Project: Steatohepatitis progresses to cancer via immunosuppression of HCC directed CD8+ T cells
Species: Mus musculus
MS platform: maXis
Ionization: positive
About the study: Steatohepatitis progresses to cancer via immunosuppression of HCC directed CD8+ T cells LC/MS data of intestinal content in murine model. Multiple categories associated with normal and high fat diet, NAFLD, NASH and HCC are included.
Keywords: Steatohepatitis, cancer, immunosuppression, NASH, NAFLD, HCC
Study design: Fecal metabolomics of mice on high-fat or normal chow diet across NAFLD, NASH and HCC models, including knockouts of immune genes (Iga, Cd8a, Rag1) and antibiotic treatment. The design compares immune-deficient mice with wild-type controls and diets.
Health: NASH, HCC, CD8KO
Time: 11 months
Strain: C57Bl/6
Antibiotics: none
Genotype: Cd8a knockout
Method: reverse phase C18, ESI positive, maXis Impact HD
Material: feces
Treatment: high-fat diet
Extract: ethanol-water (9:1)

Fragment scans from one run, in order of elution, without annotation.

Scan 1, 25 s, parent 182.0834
+ below 5% | 137.081, 140.003, 166.062, 177.985
++ 5-25% | 97.970, 119.051, 123.046, 131.971, 141.960, 147.045
+++ 25-60% | 159.970, 165.056
++++ above 60% of base peak | 136.077, 182.083

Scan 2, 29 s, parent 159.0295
++ 5-25% | 84.083, 98.975, 106.994, 113.022, 114.060, 116.989, 131.973, 136.112, 140.088, 141.961, 142.078, 144.104, 148.040
++++ above 60% of base peak | 159.030

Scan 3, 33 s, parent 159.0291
++ 5-25% | 84.042, 97.959, 101.061, 112.027, 116.989, 118.034, 125.000, 134.996, 139.897, 140.074, 141.092, 141.959, 143.102
++++ above 60% of base peak | 159.029

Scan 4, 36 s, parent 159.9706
++ 5-25% | 83.046, 83.931, 113.958, 114.064, 116.990, 127.073, 132.080, 134.995
+++ 25-60% | 100.075, 118.941, 131.970
++++ above 60% of base peak | 97.968, 141.960, 159.972

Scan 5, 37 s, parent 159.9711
+++ 25-60% | 97.970, 98.058, 102.063, 113.963, 118.090, 131.027, 131.974, 140.998, 150.969, 157.021
++++ above 60% of base peak | 115.981, 129.106, 137.005, 141.961

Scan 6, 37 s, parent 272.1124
++ 5-25% | 108.081, 132.069, 162.090, 163.007, 173.088, 211.141, 218.036, 227.138, 232.021, 255.135, 256.094, 257.107, 264.081
++++ above 60% of base peak | 272.109

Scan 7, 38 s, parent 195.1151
++ 5-25% | 111.987, 125.078, 129.987, 130.968, 132.967, 133.039, 150.966, 153.037, 167.042, 167.123, 170.942, 173.984, 192.133
++++ above 60% of base peak | 195.113

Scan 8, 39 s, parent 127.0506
+ below 5% | 109.033, 111.028
++ 5-25% | 84.958, 99.007, 102.972
++++ above 60% of base peak | 127.049

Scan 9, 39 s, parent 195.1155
+ below 5% | 84.962, 129.993, 150.052, 151.091
++ 5-25% | 111.079, 132.957, 150.971, 154.088, 155.029, 155.975, 167.117, 171.993, 173.987
++++ above 60% of base peak | 195.115

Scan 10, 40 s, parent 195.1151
++ 5-25% | 90.063, 98.966, 118.036, 125.075, 130.985, 136.078, 144.983, 145.968, 150.103, 155.975, 167.120, 168.925, 177.165
++++ above 60% of base peak | 195.115

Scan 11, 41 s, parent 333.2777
++ 5-25% | 85.075, 130.073, 178.004, 193.107, 205.203, 211.113, 212.105, 239.242, 286.108, 286.275, 313.713, 315.146
+++ 25-60% | 331.264
++++ above 60% of base peak | 333.277

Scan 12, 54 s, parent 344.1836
++ 5-25% | 89.062, 125.075, 138.985, 176.024, 193.101, 195.020, 214.128, 272.928, 293.150, 341.273
+++ 25-60% | 167.120, 290.152, 344.183
++++ above 60% of base peak | 195.114

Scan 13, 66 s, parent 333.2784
++ 5-25% | 111.120, 115.044, 179.070, 211.111, 217.078, 307.018, 313.198, 314.304, 316.377, 329.187, 331.104, 331.151
++++ above 60% of base peak | 331.261, 333.277

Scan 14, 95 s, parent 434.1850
+ below 5% | 159.060, 293.980, 323.159, 406.208, 420.184, 431.208, 432.202, 432.229
++ 5-25% | 169.099, 201.069, 272.112, 273.117, 392.174
++++ above 60% of base peak | 434.182

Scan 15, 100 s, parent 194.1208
++ 5-25% | 135.044, 136.031, 148.992, 153.107, 164.987, 168.084, 169.058, 171.999, 173.101, 175.113, 181.117, 182.033, 186.126
++++ above 60% of base peak | 194.121

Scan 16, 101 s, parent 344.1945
++ 5-25% | 186.114, 187.114, 196.100, 276.078, 296.198, 326.182, 329.175, 329.203
+++ 25-60% | 116.072, 198.091, 201.121, 244.131, 342.199
++++ above 60% of base peak | 344.195

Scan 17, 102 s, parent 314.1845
++ 5-25% | 96.089, 124.990, 125.075, 171.122, 187.055, 200.184, 213.128, 217.133, 248.253, 255.134, 312.179, 312.298
+++ 25-60% | 116.069
++++ above 60% of base peak | 314.185

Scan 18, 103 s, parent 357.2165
++ 5-25% | 155.076, 211.145, 215.142, 263.244, 331.216
+++ 25-60% | 147.078, 225.123, 239.168, 243.129, 244.134, 340.195, 355.160, 355.256
++++ above 60% of base peak | 357.214

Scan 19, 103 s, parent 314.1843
++ 5-25% | 136.064, 142.102, 150.139, 173.095, 182.091, 193.093, 211.131, 215.144, 247.240, 255.139, 312.170
+++ 25-60% | 116.071, 266.259
++++ above 60% of base peak | 314.183

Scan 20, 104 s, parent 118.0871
++ 5-25% | 100.070
++++ above 60% of base peak | 118.088

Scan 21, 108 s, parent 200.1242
++ 5-25% | 86.097, 114.103, 138.092, 156.145, 168.117, 176.113, 180.008, 181.099, 189.073, 191.119, 195.124, 197.132
++++ above 60% of base peak | 177.120, 200.124

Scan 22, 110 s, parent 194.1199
++ 5-25% | 134.038, 136.051, 145.067, 148.113, 161.111, 164.981, 174.064, 175.128, 176.100, 179.127, 188.135
+++ 25-60% | 120.082, 135.046
++++ above 60% of base peak | 194.122

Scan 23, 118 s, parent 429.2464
++ 5-25% | 142.086, 192.081, 211.116, 225.093, 226.097, 253.134, 316.159, 336.187, 346.191, 409.223, 410.221, 412.232, 427.228
++++ above 60% of base peak | 429.247

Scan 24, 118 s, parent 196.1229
++ 5-25% | 121.089, 126.035, 126.093, 130.109, 136.029, 146.088, 150.971, 153.960, 155.005, 168.990, 191.027
+++ 25-60% | 173.994, 196.124
++++ above 60% of base peak | 120.082

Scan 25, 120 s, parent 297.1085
++ 5-25% | 86.098, 114.058, 136.061, 140.107, 145.031, 153.067, 179.122, 191.117, 226.148, 234.162, 248.060, 297.112
+++ 25-60% | 163.045
++++ above 60% of base peak | 208.063

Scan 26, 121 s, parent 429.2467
+ below 5% | 99.085, 183.114, 183.149, 299.123, 314.171, 427.086
++ 5-25% | 86.098, 217.119, 225.095, 315.184, 316.168, 409.224, 427.245
++++ above 60% of base peak | 429.246

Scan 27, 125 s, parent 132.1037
++ 5-25% | 87.073, 90.947
+++ 25-60% | 86.097
++++ above 60% of base peak | 132.105

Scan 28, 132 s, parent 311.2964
+++ 25-60% | 129.103, 137.135, 153.139, 169.132, 211.153, 284.109, 292.123, 293.117
++++ above 60% of base peak | 116.071, 125.133, 199.144, 247.241, 265.251, 309.134

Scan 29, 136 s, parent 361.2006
++ 5-25% | 232.124, 342.165
+++ 25-60% | 115.054, 120.082, 126.091, 146.068, 165.092, 218.142, 246.139, 342.202, 344.111, 359.193
++++ above 60% of base peak | 117.038, 245.133

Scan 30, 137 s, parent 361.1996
+++ 25-60% | 116.071, 132.107, 179.166, 186.117, 200.131, 213.128, 225.164, 241.151, 247.116, 359.211
++++ above 60% of base peak | 117.037, 140.108, 245.132, 361.195

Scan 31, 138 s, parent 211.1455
++ 5-25% | 99.092, 117.089, 123.094, 130.999, 134.015, 134.064, 152.074, 152.805, 160.046, 162.012, 189.067, 206.100, 209.046
++++ above 60% of base peak | 211.146

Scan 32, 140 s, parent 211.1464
++ 5-25% | 95.048, 97.990, 99.092, 129.114, 136.081, 150.099, 158.117, 169.065, 169.086, 177.042, 190.138, 196.055, 199.028
++++ above 60% of base peak | 211.146

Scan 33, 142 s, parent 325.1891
++++ above 60% of base peak | 116.070, 139.095, 153.108, 163.090, 191.082, 192.083, 192.109, 193.106, 208.104, 212.148, 215.141, 294.050, 306.668, 308.168

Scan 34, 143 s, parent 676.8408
++ 5-25% | 156.066, 215.029, 232.137, 281.117, 299.126, 302.174, 403.172, 475.681, 667.828, 668.339, 675.290, 676.840
+++ 25-60% | 213.125
++++ above 60% of base peak | 231.137

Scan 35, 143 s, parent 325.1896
++ 5-25% | 86.098, 182.096
+++ 25-60% | 116.071, 181.135, 193.107, 208.109, 211.148, 213.125, 262.157, 296.197, 306.050, 323.135, 323.169
++++ above 60% of base peak | 325.189

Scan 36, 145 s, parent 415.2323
++ 5-25% | 86.093, 186.113, 211.152, 213.161, 241.109, 274.157, 413.266
+++ 25-60% | 116.071, 195.114, 197.128, 339.227, 393.088, 413.162
++++ above 60% of base peak | 415.228

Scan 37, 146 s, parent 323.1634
+++ 25-60% | 130.085, 138.097, 146.029, 160.844, 181.099, 193.114, 194.121, 211.139, 213.110, 213.127
++++ above 60% of base peak | 116.070, 131.056, 193.147, 224.092

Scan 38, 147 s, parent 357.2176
+++ 25-60% | 140.106, 156.077, 226.060, 240.098, 243.138, 261.154, 268.209, 314.212, 339.185, 340.226
++++ above 60% of base peak | 181.098, 209.095, 226.108, 355.181

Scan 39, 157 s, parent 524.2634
++ 5-25% | 120.082, 178.086, 208.097, 226.111, 244.123, 247.143, 317.205, 325.124, 345.187, 346.187, 409.199, 488.250, 522.259
++++ above 60% of base peak | 524.262

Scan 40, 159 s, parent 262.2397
+ below 5% | 81.071, 116.073, 123.120, 139.073, 150.095, 174.079, 175.087, 210.145, 224.048, 227.139, 241.135, 246.092
++ 5-25% | 215.118
++++ above 60% of base peak | 262.242

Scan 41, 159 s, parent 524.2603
++ 5-25% | 116.072, 120.084, 178.088, 181.135, 208.100, 244.124, 325.154, 343.174, 381.214, 409.207, 470.233, 507.499, 522.236
++++ above 60% of base peak | 524.262

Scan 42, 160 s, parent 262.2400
+ below 5% | 81.072, 99.080, 120.082, 126.106, 156.078, 158.121, 218.891, 220.123, 224.073, 226.083, 239.088, 244.083
++ 5-25% | 221.154
++++ above 60% of base peak | 262.240

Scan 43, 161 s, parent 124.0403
+ below 5% | 113.962
++++ above 60% of base peak | 124.041

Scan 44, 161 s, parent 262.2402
++ 5-25% | 110.074, 124.077, 131.004, 156.028, 172.034, 173.142, 203.119, 222.155, 223.984, 229.064, 235.115, 248.134, 259.133
++++ above 60% of base peak | 262.241

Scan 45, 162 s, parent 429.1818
++ 5-25% | 86.097, 151.051, 169.041, 169.099, 197.042, 213.124, 215.109, 216.140, 268.115, 289.217, 411.164, 427.283
+++ 25-60% | 215.143
++++ above 60% of base peak | 116.074

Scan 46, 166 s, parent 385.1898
++ 5-25% | 86.093, 116.072, 127.086, 155.084, 215.131, 240.176, 268.169, 366.159, 383.127, 383.183, 383.229
+++ 25-60% | 123.056, 263.141
++++ above 60% of base peak | 385.190

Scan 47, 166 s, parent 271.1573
++ 5-25% | 156.102, 163.095, 169.052, 194.083, 205.042, 207.082, 216.070, 228.078, 235.149, 241.163, 245.069, 269.148
+++ 25-60% | 99.094
++++ above 60% of base peak | 271.156

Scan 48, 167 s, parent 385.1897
++ 5-25% | 145.102, 155.084, 229.161, 240.176, 268.163, 271.106, 337.654, 366.168, 383.125, 383.189, 383.237
+++ 25-60% | 123.059, 263.142
++++ above 60% of base peak | 385.188

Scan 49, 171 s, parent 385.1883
+++ 25-60% | 116.070, 123.057, 127.087, 155.084, 231.098, 235.164, 243.158, 255.153, 366.203, 369.190, 383.167
++++ above 60% of base peak | 263.137, 383.209, 385.185

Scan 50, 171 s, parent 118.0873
++ 5-25% | 92.051, 102.056, 116.055
++++ above 60% of base peak | 118.089

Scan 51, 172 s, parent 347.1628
++ 5-25% | 143.095, 185.069, 189.098, 192.088, 195.065, 265.161, 285.140, 302.178
+++ 25-60% | 243.152, 250.153, 345.187, 345.210
++++ above 60% of base peak | 345.142, 347.167

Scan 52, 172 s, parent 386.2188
++ 5-25% | 124.078, 194.081, 313.157, 329.183, 374.174, 384.158, 384.190
+++ 25-60% | 116.071, 119.086, 145.051, 148.033, 165.097, 384.247
++++ above 60% of base peak | 386.221

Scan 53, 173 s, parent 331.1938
++ 5-25% | 116.069, 143.090, 151.006, 186.115, 219.118, 229.162, 231.169, 249.168, 285.141, 311.201, 313.185, 329.209
+++ 25-60% | 265.164
++++ above 60% of base peak | 331.189

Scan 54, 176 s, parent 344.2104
++ 5-25% | 85.027, 116.071, 117.075, 119.085, 147.068, 176.065, 187.153, 196.133, 253.160, 290.147, 308.192, 311.289, 342.234
++++ above 60% of base peak | 344.209

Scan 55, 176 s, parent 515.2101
+ below 5% | 235.065, 271.127
++ 5-25% | 104.053, 110.073, 132.083, 159.094, 201.106, 213.126, 229.101, 287.122, 512.223, 513.236
+++ 25-60% | 156.078
++++ above 60% of base peak | 515.208

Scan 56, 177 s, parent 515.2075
+ below 5% | 110.072, 213.122, 215.139, 433.189, 458.235, 512.261, 513.258
++ 5-25% | 104.054, 159.095, 201.104, 229.099, 287.118
+++ 25-60% | 156.079
++++ above 60% of base peak | 515.208

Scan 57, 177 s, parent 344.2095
++ 5-25% | 86.096, 95.088, 116.072, 137.099, 213.158, 221.117, 227.143, 239.129, 304.180, 320.032, 336.673, 342.175, 342.208
++++ above 60% of base peak | 344.208

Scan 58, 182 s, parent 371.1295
++ 5-25% | 140.072, 148.077, 167.091, 215.143, 228.035, 253.159, 273.167, 292.179, 315.237, 369.191, 369.230, 371.128
++++ above 60% of base peak | 166.089, 291.174

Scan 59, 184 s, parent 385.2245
+++ 25-60% | 116.068, 146.058, 149.063, 165.024, 182.054, 185.137, 215.174, 291.174, 301.159, 302.162, 366.201, 382.182, 383.196
++++ above 60% of base peak | 385.224

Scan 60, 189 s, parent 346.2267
++ 5-25% | 225.128, 311.169, 327.232, 344.160
+++ 25-60% | 179.091, 203.128, 204.064, 223.151, 227.178, 229.148, 330.211, 344.226, 344.250
++++ above 60% of base peak | 346.225

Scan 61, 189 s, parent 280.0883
++ 5-25% | 136.063, 143.063, 180.037, 181.046, 182.052, 234.090, 236.081, 242.093, 243.143, 248.165, 259.175, 262.076, 271.157
++++ above 60% of base peak | 280.091

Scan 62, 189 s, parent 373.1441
++ 5-25% | 126.094, 148.075, 181.095, 228.149, 229.160, 233.168, 371.124, 371.143
+++ 25-60% | 150.096, 275.184, 291.174
++++ above 60% of base peak | 166.087, 168.104, 293.188

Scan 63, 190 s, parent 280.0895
++ 5-25% | 81.067, 133.094, 143.088, 147.115, 170.103, 175.152, 181.048, 182.090, 183.124, 186.082, 234.080, 262.085, 278.267
++++ above 60% of base peak | 280.088

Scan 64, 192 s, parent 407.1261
+ below 5% | 339.222
++ 5-25% | 116.070, 127.080, 136.076, 146.061, 203.088, 281.159, 291.196, 326.159, 327.155, 405.220, 405.268
++++ above 60% of base peak | 202.086, 325.154

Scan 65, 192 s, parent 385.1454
+ below 5% | 116.072, 120.082, 162.093
++ 5-25% | 124.076, 181.107, 304.176
++++ above 60% of base peak | 180.104, 303.172

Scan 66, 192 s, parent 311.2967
+++ 25-60% | 95.088, 111.117, 116.073, 135.119, 163.145, 166.087, 265.253, 266.256, 309.148
++++ above 60% of base peak | 83.086, 97.101, 121.103, 124.080, 311.294

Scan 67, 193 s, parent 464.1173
++ 5-25% | 198.056, 238.073, 360.137, 397.184, 462.215, 462.241
+++ 25-60% | 218.051, 236.062, 254.073, 359.130, 378.141, 442.112
++++ above 60% of base peak | 377.142, 441.103

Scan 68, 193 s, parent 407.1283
++ 5-25% | 98.060, 126.059, 166.053, 171.118, 326.158, 339.216, 387.259, 405.159, 405.237, 405.275
+++ 25-60% | 116.073, 405.201
++++ above 60% of base peak | 202.085, 325.154

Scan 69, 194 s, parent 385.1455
+ below 5% | 120.083, 134.101, 181.106, 225.126, 260.129, 383.243
++ 5-25% | 116.071, 124.078, 126.055, 245.133, 273.125, 304.175
+++ 25-60% | 180.104
++++ above 60% of base peak | 303.172

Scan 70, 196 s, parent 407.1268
++ 5-25% | 116.070, 126.054, 146.060, 265.155, 281.163, 313.118, 326.154, 351.233, 387.253, 388.203, 405.144, 405.218
+++ 25-60% | 202.086
++++ above 60% of base peak | 325.156

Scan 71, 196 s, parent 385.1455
+ below 5% | 126.056, 245.133, 273.127
++ 5-25% | 116.072, 124.077, 181.107, 304.178
++++ above 60% of base peak | 180.105, 303.173

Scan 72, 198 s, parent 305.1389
+ below 5% | 138.093, 166.088, 172.099, 195.106, 246.126, 285.305, 287.128, 288.127, 303.096, 303.169
++ 5-25% | 124.077, 181.105
+++ 25-60% | 180.104
++++ above 60% of base peak | 305.137

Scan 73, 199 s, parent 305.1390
+ below 5% | 83.872, 120.082, 125.079, 126.095, 138.095, 144.104, 203.080, 226.134, 258.105
++ 5-25% | 124.078, 181.110, 303.173
+++ 25-60% | 180.104
++++ above 60% of base peak | 305.140

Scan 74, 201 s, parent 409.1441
++ 5-25% | 121.100, 237.150, 313.117, 325.206, 337.219, 373.240, 391.255, 407.239, 407.274
+++ 25-60% | 148.075, 355.233
++++ above 60% of base peak | 202.088, 325.154, 327.172

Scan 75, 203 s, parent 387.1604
+ below 5% | 124.080, 126.055, 126.092, 245.128, 273.118, 304.173, 306.191, 385.174, 385.218
++ 5-25% | 116.072, 181.109, 303.173, 305.189
++++ above 60% of base peak | 180.104

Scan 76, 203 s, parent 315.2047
++ 5-25% | 126.095, 177.129, 194.117, 194.152, 229.161, 230.161, 245.091, 267.176, 313.188, 313.312
+++ 25-60% | 168.140, 315.207
++++ above 60% of base peak | 237.162, 255.171

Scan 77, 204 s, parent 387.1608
+ below 5% | 306.172, 327.113, 349.240, 371.264
++ 5-25% | 120.083, 134.099, 162.093, 181.106, 273.140, 303.180, 305.186, 385.177, 385.219
++++ above 60% of base peak | 180.104

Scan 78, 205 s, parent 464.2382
+ below 5% | 166.089, 254.073, 379.156, 384.852, 385.208, 443.272
++ 5-25% | 250.109, 268.121, 350.204, 361.145, 367.190, 443.117, 462.260
++++ above 60% of base peak | 464.239

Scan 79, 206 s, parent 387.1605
++ 5-25% | 121.089, 134.096, 143.098, 181.104, 241.131, 243.179, 245.135, 273.128, 303.175, 312.138, 370.258, 385.182
+++ 25-60% | 305.188
++++ above 60% of base peak | 180.103

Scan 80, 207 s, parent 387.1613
+ below 5% | 83.089, 120.078, 343.203
++ 5-25% | 101.075, 126.093, 134.096, 175.089, 181.111, 213.122, 305.186, 369.237, 371.252, 385.172
++++ above 60% of base peak | 180.104

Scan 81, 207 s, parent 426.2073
+ below 5% | 116.070, 120.084, 138.093, 157.103, 303.177, 389.273, 424.235, 424.275
++ 5-25% | 181.107, 306.190, 424.188, 426.202
++++ above 60% of base peak | 180.104, 305.187

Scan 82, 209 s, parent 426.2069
+ below 5% | 120.083, 126.094, 335.248, 372.263, 390.276, 407.276
++ 5-25% | 181.106, 306.190, 353.252, 371.261, 389.272, 424.185
+++ 25-60% | 305.189
++++ above 60% of base peak | 180.105

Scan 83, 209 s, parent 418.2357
+ below 5% | 175.105, 277.119
++ 5-25% | 173.135, 180.105, 193.102, 224.123, 266.151, 294.159, 303.167, 321.181, 382.179, 416.206, 416.264
++++ above 60% of base peak | 418.234

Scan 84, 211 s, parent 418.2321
+ below 5% | 188.073, 205.097, 213.165, 294.159, 319.188, 400.253, 416.256
++ 5-25% | 116.068, 138.055, 214.170, 224.130, 321.186, 398.169
++++ above 60% of base peak | 418.233

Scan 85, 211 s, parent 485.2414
+++ 25-60% | 126.023, 185.074, 186.139, 215.124, 229.159, 276.127, 305.188, 370.174, 466.265, 482.288, 483.267
++++ above 60% of base peak | 134.101, 180.101, 485.240

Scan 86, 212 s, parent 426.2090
++ 5-25% | 126.093, 181.108, 215.145, 272.210, 328.250, 344.186, 353.251, 371.265, 389.276, 390.273, 424.195, 426.208
+++ 25-60% | 305.188
++++ above 60% of base peak | 180.104

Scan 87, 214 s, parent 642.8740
++ 5-25% | 86.101, 211.151, 212.101, 229.164, 294.184, 343.171, 478.257, 641.317
+++ 25-60% | 181.103, 199.114, 215.148, 333.171, 454.255
++++ above 60% of base peak | 642.866

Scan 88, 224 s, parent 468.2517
++ 5-25% | 211.126, 212.130, 225.141, 253.159, 269.129, 335.237, 343.169, 345.179, 353.252, 371.255, 466.225
+++ 25-60% | 285.163
++++ above 60% of base peak | 344.174, 468.251

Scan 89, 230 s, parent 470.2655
++ 5-25% | 166.090, 212.132, 269.139, 271.148, 277.220, 285.160, 295.228, 343.164, 467.228, 468.191
+++ 25-60% | 344.176, 345.182, 468.252
++++ above 60% of base peak | 470.267

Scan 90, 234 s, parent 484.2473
++ 5-25% | 155.084, 227.122, 241.159, 249.162, 269.129, 299.155, 360.168, 385.237, 391.268, 463.270, 481.263, 482.297
++++ above 60% of base peak | 359.162, 484.243

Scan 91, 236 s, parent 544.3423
+ below 5% | 157.082, 445.261, 462.288, 523.305, 527.321, 542.340
++ 5-25% | 110.071, 150.059, 342.187, 526.327, 541.284, 542.301
+++ 25-60% | 156.078
++++ above 60% of base peak | 544.336
